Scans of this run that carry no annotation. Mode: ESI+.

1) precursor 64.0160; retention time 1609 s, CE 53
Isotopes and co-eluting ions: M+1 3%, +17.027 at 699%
64.0183 100%

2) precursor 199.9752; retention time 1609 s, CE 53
64.5820 78%,
84.2384 100%,
86.5763 88%,
90.8364 74%,
111.4432 78%

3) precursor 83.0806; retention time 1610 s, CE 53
53.7609 46%,
58.4140 50%,
59.6560 51%,
63.1283 56%,
65.4773 58%,
74.0601 65%,
74.0963 100%

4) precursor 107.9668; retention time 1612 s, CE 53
62.9997 100%,
67.0420 67%,
83.9632 74%

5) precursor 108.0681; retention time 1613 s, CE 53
53.5247 85%,
59.0141 78%,
79.8022 100%,
94.3933 100%

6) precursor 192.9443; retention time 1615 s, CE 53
52.6141 55%,
68.1738 61%,
73.4881 53%,
92.0031 100%,
114.3977 58%

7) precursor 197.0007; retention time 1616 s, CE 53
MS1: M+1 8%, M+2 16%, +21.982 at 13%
50.5980 78%,
63.8528 71%,
70.9583 79%,
71.3827 79%,
72.9373 100%,
85.3728 99%,
103.8410 91%

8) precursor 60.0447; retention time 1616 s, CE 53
57.1844 100%

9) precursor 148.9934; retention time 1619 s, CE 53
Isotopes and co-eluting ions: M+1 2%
52.9573 64%,
61.8909 63%,
107.9671 100%,
126.1361 72%

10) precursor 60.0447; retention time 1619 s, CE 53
60.0447 15%,
60.0811 100%

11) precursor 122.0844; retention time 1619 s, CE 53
51.9370 16%,
58.0410 12%,
75.0757 100%,
80.9481 19%,
105.0700 54%,
122.0843 23%

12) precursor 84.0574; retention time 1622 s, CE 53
52.6720 76%,
55.1994 74%,
55.5935 86%,
64.7963 80%,
74.0857 77%,
78.8626 100%

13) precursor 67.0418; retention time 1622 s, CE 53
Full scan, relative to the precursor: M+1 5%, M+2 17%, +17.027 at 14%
66.0341 64%,
67.0293 100%

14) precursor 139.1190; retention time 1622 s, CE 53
63.7938 23%,
71.5713 27%,
89.4201 29%,
92.1103 100%

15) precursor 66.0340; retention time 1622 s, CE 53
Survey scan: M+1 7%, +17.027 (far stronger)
57.5284 3%,
66.0341 100%

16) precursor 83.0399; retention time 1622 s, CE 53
50.2386 72%,
51.7635 75%,
54.6229 100%,
78.1365 84%

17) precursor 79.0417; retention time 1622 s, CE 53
51.0383 3%,
52.0186 100%,
56.7298 4%,
60.9473 4%,
63.9981 6%,
76.3978 4%,
79.0418 11%

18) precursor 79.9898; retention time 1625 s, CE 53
54.7275 93%,
61.3418 100%,
63.2544 90%,
64.8768 93%,
68.8978 92%,
74.8882 87%

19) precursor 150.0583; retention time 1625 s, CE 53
56.0498 100%,
61.0110 83%,
104.0532 80%,
133.0319 47%

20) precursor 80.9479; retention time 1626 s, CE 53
53.9978 37%,
54.0342 100%

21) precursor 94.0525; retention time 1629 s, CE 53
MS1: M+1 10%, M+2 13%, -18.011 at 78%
52.0187 100%,
67.0419 38%,
78.0666 40%,
83.0264 45%,
94.0529 77%

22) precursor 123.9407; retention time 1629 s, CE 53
55.9997 36%,
77.0912 100%,
95.0613 39%,
106.0649 39%

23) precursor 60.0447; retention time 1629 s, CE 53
50.2036 100%,
55.3163 84%

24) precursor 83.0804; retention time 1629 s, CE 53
74.0966 100%

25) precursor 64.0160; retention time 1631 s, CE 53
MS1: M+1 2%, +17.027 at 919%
64.0184 100%

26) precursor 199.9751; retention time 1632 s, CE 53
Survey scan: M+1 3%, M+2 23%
51.0238 94%,
65.9049 100%,
101.0243 98%,
116.1186 79%

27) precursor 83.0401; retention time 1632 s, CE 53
50.2606 23%,
53.1383 22%,
57.6975 23%,
59.6452 24%,
71.5810 25%,
74.0964 100%,
74.3362 26%,
81.2164 24%

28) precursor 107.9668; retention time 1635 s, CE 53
52.9951 90%,
63.0000 98%,
106.0713 100%

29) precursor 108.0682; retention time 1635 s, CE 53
56.9262 55%,
62.9998 100%,
69.1174 64%,
69.6420 68%,
83.1291 63%,
94.3821 69%,
95.2842 64%

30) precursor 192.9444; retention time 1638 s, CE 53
60.0867 81%,
73.9384 100%,
130.9910 88%,
164.8712 94%

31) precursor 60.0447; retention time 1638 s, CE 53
58.2080 100%

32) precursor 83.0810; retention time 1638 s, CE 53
50.3595 84%,
50.6960 82%,
50.9687 80%,
59.2474 89%,
62.5328 100%,
71.9916 94%,
81.4005 93%

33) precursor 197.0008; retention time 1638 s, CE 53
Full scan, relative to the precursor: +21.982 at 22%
65.8826 80%,
72.9371 100%,
81.9727 97%,
92.0050 100%,
103.0978 76%,
134.1307 90%

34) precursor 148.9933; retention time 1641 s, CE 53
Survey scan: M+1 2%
59.8686 49%,
75.5827 64%,
80.5804 68%,
86.4870 57%,
86.7256 73%,
98.0444 59%,
99.2181 58%,
105.5375 61%,
107.9668 100%

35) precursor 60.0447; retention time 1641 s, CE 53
60.0447 21%,
60.0811 100%

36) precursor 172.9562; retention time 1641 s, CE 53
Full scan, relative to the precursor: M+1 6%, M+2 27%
69.0702 3%,
86.0965 100%,
132.1019 20%,
166.1796 3%

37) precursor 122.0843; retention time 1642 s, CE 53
57.9176 15%,
65.0169 14%,
75.0756 100%,
80.9480 20%,
92.0034 19%,
104.1378 15%,
105.0701 53%,
122.0846 16%

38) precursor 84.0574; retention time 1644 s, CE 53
51.4811 87%,
56.0500 100%,
70.2672 94%

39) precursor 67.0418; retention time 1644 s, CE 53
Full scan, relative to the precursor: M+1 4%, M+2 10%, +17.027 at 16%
62.3708 100%

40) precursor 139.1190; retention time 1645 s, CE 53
74.0072 27%,
74.0869 23%,
92.1103 100%,
121.0398 36%,
124.0539 28%,
130.9717 29%

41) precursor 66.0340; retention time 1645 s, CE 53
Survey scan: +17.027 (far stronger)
52.5070 3%,
52.6079 3%,
66.0341 100%

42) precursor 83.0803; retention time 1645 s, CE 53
50.3581 83%,
50.6635 78%,
51.3775 82%,
60.4513 100%,
70.9056 91%,
80.1052 84%,
81.1728 94%

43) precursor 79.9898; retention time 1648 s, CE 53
51.3160 93%,
60.9600 91%,
67.0382 88%,
69.5233 96%,
77.1443 100%

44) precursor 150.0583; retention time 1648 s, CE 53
51.0754 32%,
56.0498 100%,
61.0109 59%,
85.0287 30%,
99.0526 37%,
99.0850 31%,
104.0533 42%,
133.0331 37%

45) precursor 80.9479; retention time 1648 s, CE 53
53.9979 44%,
54.0342 100%

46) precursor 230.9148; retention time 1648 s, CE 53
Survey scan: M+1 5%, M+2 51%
51.1986 54%,
61.7068 66%,
78.5167 61%,
92.0018 100%,
113.1625 67%,
206.2642 73%,
224.1082 76%

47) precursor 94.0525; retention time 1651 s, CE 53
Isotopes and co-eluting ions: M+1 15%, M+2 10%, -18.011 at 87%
51.7740 75%,
52.0187 100%,
64.5913 78%,
92.0015 92%

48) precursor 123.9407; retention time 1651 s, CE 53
77.0912 100%,
83.0659 36%

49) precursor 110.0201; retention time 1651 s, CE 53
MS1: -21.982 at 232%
69.0450 100%,
88.9425 89%,
92.0028 96%

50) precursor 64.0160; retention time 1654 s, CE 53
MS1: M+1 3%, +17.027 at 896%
55.8922 58%,
58.6451 48%,
64.0185 100%

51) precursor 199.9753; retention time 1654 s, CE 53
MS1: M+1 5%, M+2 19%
64.6162 83%,
65.7641 79%,
68.1289 100%,
68.9868 77%,
86.3357 90%,
104.2927 83%,
110.7523 87%,
121.8142 82%,
136.4176 93%,
171.4285 85%

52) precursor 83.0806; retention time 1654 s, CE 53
56.0500 31%,
74.0601 39%,
74.0965 100%,
75.0440 30%

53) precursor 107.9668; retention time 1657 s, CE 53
60.9134 88%,
81.9466 87%,
92.0031 100%

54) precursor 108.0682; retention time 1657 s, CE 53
51.1990 92%,
75.4745 91%,
80.6131 96%,
85.2514 100%

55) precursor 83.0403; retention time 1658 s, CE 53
55.3293 100%,
67.4861 85%,
68.8995 85%

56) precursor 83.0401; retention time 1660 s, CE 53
62.7602 100%,
64.2290 88%

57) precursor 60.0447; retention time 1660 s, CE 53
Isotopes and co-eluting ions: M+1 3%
51.4432 100%

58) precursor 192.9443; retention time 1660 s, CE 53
51.1038 87%,
55.7214 84%,
56.5825 86%,
64.6619 85%,
106.0631 95%,
149.8750 100%

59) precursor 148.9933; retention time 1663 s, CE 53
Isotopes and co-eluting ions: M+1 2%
55.0266 96%,
69.0085 100%,
73.3487 99%,
84.7558 90%,
92.4374 93%,
145.6483 93%

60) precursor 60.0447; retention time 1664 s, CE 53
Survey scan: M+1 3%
59.9567 1%,
60.0447 27%,
60.0811 100%

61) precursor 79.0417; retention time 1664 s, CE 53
51.4464 4%,
52.0186 100%,
53.0026 6%,
66.8423 4%,
67.1501 5%,
74.5533 5%,
79.0417 7%

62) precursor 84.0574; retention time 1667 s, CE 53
56.0498 100%,
78.9954 84%,
81.1108 98%,
81.1158 80%

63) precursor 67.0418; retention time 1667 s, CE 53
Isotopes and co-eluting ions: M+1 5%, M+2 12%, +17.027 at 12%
56.0909 100%

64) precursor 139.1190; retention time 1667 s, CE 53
52.6687 25%,
78.1184 29%,
92.1105 100%,
92.3582 29%,
98.0408 27%,
121.0402 44%,
133.7017 31%

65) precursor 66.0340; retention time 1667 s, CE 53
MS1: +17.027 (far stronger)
55.3409 3%,
55.7206 3%,
57.2498 3%,
57.9589 3%,
66.0340 100%

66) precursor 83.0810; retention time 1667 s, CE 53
50.2195 79%,
56.0287 89%,
58.2196 87%,
65.6864 97%,
74.0965 100%

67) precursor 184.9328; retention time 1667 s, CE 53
58.9293 44%,
92.0014 100%,
119.8562 56%,
162.2047 49%

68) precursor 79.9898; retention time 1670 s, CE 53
51.4320 84%,
55.8200 92%,
68.9732 92%,
71.4697 100%,
75.2444 93%,
76.2928 82%

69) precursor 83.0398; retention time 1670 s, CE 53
65.0667 56%,
72.0086 64%,
74.0964 100%,
80.0073 60%

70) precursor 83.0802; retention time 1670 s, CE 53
54.6673 87%,
56.2572 99%,
58.3751 84%,
59.0691 80%,
70.3442 85%,
73.3227 100%

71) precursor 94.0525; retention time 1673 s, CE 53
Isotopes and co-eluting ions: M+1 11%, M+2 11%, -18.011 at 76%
52.0187 100%,
58.3717 36%,
58.5491 41%,
67.4668 40%,
81.8070 39%

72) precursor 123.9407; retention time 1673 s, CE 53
59.0678 38%,
77.0912 100%

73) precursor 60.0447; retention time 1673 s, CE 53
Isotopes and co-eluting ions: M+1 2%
55.3073 89%,
56.5913 94%,
58.0431 100%

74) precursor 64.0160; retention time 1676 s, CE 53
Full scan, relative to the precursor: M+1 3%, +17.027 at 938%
55.3749 27%,
57.8699 31%,
64.0186 100%

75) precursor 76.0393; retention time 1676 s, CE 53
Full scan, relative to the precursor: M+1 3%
54.6542 22%,
58.0654 100%,
63.5214 23%

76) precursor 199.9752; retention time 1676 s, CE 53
89.0157 81%,
92.0023 85%,
106.0073 100%,
141.8971 94%

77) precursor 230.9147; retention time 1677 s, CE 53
92.0041 100%,
102.8706 52%,
136.1821 49%,
172.9069 60%

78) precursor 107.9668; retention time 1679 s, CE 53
51.9586 72%,
64.9321 80%,
67.0420 100%,
92.0022 95%

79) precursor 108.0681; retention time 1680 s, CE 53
62.9999 100%,
77.1104 71%

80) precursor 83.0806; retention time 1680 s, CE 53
51.1907 88%,
55.9611 100%

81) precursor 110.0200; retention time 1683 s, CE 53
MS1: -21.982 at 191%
69.0447 100%,
92.0036 73%,
92.0165 57%

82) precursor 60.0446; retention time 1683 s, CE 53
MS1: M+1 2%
52.8383 76%,
58.4297 100%

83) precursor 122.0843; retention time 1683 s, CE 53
70.9237 12%,
75.0756 100%,
93.9408 9%,
105.0699 29%,
122.0847 17%

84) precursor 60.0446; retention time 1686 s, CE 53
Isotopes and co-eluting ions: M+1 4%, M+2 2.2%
60.0447 33%,
60.0811 100%

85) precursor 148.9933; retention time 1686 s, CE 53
57.0028 82%,
92.0003 95%,
111.0596 88%,
140.0650 100%

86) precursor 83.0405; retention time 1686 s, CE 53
51.4484 100%,
76.0059 98%

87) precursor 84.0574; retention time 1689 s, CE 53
56.0497 100%,
65.8982 63%

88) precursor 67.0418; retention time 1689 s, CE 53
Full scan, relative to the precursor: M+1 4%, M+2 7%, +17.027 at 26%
55.8624 92%,
58.2739 100%,
62.6676 97%

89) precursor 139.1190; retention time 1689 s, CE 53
53.0573 25%,
66.9836 25%,
92.1103 100%,
109.9477 35%,
121.0397 81%

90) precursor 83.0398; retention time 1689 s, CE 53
63.7927 100%,
67.2167 84%

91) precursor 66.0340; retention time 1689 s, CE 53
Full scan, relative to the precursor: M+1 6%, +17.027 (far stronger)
50.3398 3%,
51.6651 3%,
52.5167 3%,
57.1426 3%,
66.0341 100%

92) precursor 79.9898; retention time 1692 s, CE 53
51.5903 100%,
56.5466 80%,
76.2650 79%

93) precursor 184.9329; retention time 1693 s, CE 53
51.5646 61%,
54.4330 72%,
60.0603 65%,
74.2883 71%,
92.0016 100%,
94.3202 73%,
108.2011 75%,
143.2787 74%,
148.1327 72%,
155.6315 76%

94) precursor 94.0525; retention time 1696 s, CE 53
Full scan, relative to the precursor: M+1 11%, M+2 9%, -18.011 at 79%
52.0187 100%,
54.0714 38%,
85.0519 48%,
94.0528 91%

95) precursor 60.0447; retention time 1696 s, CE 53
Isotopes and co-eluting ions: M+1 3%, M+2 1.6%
51.8420 82%,
52.3266 100%,
57.6020 94%

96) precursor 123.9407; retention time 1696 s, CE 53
77.0913 100%

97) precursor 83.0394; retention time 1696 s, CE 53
59.5705 100%,
61.0430 91%

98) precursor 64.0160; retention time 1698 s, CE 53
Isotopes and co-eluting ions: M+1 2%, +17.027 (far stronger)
50.9221 31%,
52.1008 30%,
64.0184 100%

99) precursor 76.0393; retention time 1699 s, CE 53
55.4163 21%,
58.0210 19%,
58.0655 100%

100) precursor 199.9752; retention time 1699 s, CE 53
50.3431 75%,
50.5642 69%,
63.6654 74%,
63.7262 77%,
70.0409 87%,
86.7076 86%,
91.8767 84%,
97.6294 85%,
122.5431 79%,
136.1784 100%

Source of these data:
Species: Mus musculus
Mass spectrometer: Thermo Q Exactive Orbitrap
Treatment: intracerebroventricular leptin
Dose: 3 µg per mouse
Time: 4 h after injection
Material: duodenum intestinal content
Sample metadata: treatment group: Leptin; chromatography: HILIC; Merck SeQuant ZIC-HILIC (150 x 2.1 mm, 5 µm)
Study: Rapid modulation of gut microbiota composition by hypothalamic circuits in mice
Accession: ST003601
